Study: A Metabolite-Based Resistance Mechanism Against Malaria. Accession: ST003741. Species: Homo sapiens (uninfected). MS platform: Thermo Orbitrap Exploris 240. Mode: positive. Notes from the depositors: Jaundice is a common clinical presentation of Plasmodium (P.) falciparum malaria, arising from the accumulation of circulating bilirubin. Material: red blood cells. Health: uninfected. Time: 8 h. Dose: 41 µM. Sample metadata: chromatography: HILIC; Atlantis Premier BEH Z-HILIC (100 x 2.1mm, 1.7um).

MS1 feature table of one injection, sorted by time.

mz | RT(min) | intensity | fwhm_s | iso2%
723.144 | 14.41 | 8.9e4 | 6 | -
892.820 | 14.41 | 8.5e4 | 11 | -
796.527 | 14.41 | 8.0e4 | 24 | -
800.683 | 14.41 | 7.3e4 | 11 | -
798.367 | 14.42 | 1.2e5 | 6 | -
887.879 | 14.42 | 1.1e5 | 10 | -
760.198 | 14.42 | 1.1e5 | 5 | -
847.996 | 14.42 | 9.0e4 | 9 | -
792.998 | 14.42 | 8.6e4 | 6 | -
756.598 | 14.42 | 8.5e4 | 6 | -
842.998 | 14.42 | 8.0e4 | 10 | -
845.940 | 14.42 | 8.0e4 | 6 | -
839.278 | 14.42 | 7.8e4 | 10 | -
795.314 | 14.42 | 7.5e4 | 10 | -
888.115 | 14.44 | 2.0e5 | 25 | -
801.366 | 14.44 | 1.5e5 | 8 | -
757.651 | 14.44 | 1.5e5 | 21 | -
887.997 | 14.44 | 1.5e5 | 17 | -
794.156 | 14.44 | 1.4e5 | 8 | -
887.939 | 14.44 | 1.2e5 | 9 | -
893.759 | 14.44 | 1.1e5 | 16 | -
758.500 | 14.44 | 8.7e4 | 8 | -
892.644 | 14.44 | 7.8e4 | 6 | -
757.901 | 14.44 | 6.1e4 | 8 | -
799.735 | 14.44 | 6.0e4 | 13 | -
800.473 | 14.44 | 5.9e4 | 7 | -
891.410 | 14.45 | 2.0e5 | 11 | -
846.662 | 14.45 | 1.6e5 | 17 | -
837.218 | 14.45 | 1.3e5 | 7 | -
800.153 | 14.45 | 1.3e5 | 14 | -
794.577 | 14.45 | 7.8e4 | 12 | -
261.036 | 14.45 | 6.3e4 | 13 | -
893.470 | 14.47 | 1.9e5 | 6 | -
794.629 | 14.47 | 1.6e5 | 6 | -
793.997 | 14.47 | 1.5e5 | 15 | -
800.315 | 14.47 | 8.7e4 | 12 | -
842.054 | 14.48 | 1.0e5 | 12 | -
837.497 | 14.48 | 1.0e5 | 13 | -
893.877 | 14.48 | 1.0e5 | 27 | -
800.207 | 14.48 | 9.7e4 | 14 | -
896.878 | 14.48 | 7.6e4 | 5 | -
846.055 | 14.48 | 6.6e4 | 7 | -
721.144 | 14.50 | 1.9e5 | 10 | -
794.049 | 14.50 | 1.8e5 | 7 | -
891.880 | 14.50 | 1.5e5 | 17 | -
802.261 | 14.50 | 1.5e5 | 9 | -
759.151 | 14.50 | 1.5e5 | 9 | -
850.559 | 14.50 | 1.4e5 | 9 | -
795.208 | 14.50 | 1.1e5 | 10 | -
800.262 | 14.50 | 1.0e5 | 20 | -
758.400 | 14.50 | 9.1e4 | 8 | -
845.108 | 14.50 | 8.0e4 | 10 | -
796.790 | 14.51 | 4.2e5 | 10 | -
891.645 | 14.51 | 1.7e5 | 12 | -
885.519 | 14.51 | 1.4e5 | 28 | -
723.192 | 14.51 | 1.1e5 | 18 | -
858.337 | 14.51 | 1.0e5 | 7 | -
245.233 | 14.51 | 8.0e4 | 24 | -
897.348 | 14.51 | 7.7e4 | 11 | -
759.251 | 14.53 | 2.6e5 | 6 | -
795.474 | 14.53 | 1.4e5 | 13 | -
723.335 | 14.53 | 1.4e5 | 10 | -
896.290 | 14.53 | 1.3e5 | 11 | -
842.277 | 14.53 | 1.3e5 | 5 | -
794.685 | 14.53 | 1.1e5 | 13 | -
839.332 | 14.53 | 1.1e5 | 14 | -
779.700 | 14.53 | 9.8e4 | 11 | -
850.668 | 14.53 | 7.0e4 | 8 | -
792.364 | 14.53 | 6.7e4 | 7 | -
889.822 | 14.54 | 2.5e5 | 6 | -
840.166 | 14.54 | 1.9e5 | 23 | -
893.935 | 14.54 | 1.8e5 | 18 | -
891.998 | 14.54 | 1.6e5 | 11 | -
795.630 | 14.54 | 1.1e5 | 9 | -
723.478 | 14.54 | 1.1e5 | 17 | -
850.112 | 14.54 | 1.0e5 | 7 | -
896.347 | 14.54 | 8.4e4 | 15 | -
837.441 | 14.54 | 7.2e4 | 7 | -
858.281 | 14.54 | 6.5e4 | 5 | -
891.585 | 14.56 | 1.4e5 | 20 | -
888.409 | 14.56 | 1.3e5 | 6 | -
755.100 | 14.56 | 1.1e5 | 5 | -
845.441 | 14.56 | 7.4e4 | 8 | -
368.219 | 14.56 | 5.9e4 | 6 | -
125.986 | 14.58 | 4.2e5 | 195 | -
846.830 | 14.58 | 1.7e5 | 16 | -
891.353 | 14.58 | 1.6e5 | 18 | -
887.939 | 14.58 | 1.4e5 | 7 | -
756.449 | 14.58 | 1.3e5 | 8 | -
797.684 | 14.58 | 1.3e5 | 17 | -
798.685 | 14.58 | 1.2e5 | 6 | -
842.944 | 14.58 | 1.2e5 | 13 | -
721.096 | 14.58 | 1.1e5 | 7 | -
839.720 | 14.58 | 1.1e5 | 18 | -
885.852 | 14.58 | 1.0e5 | 8 | -
759.997 | 14.58 | 1.0e5 | 11 | -
848.939 | 14.58 | 8.9e4 | 7 | -
804.367 | 14.58 | 7.9e4 | 6 | -
892.761 | 14.59 | 1.7e5 | 6 | -
798.420 | 14.59 | 1.6e5 | 15 | -
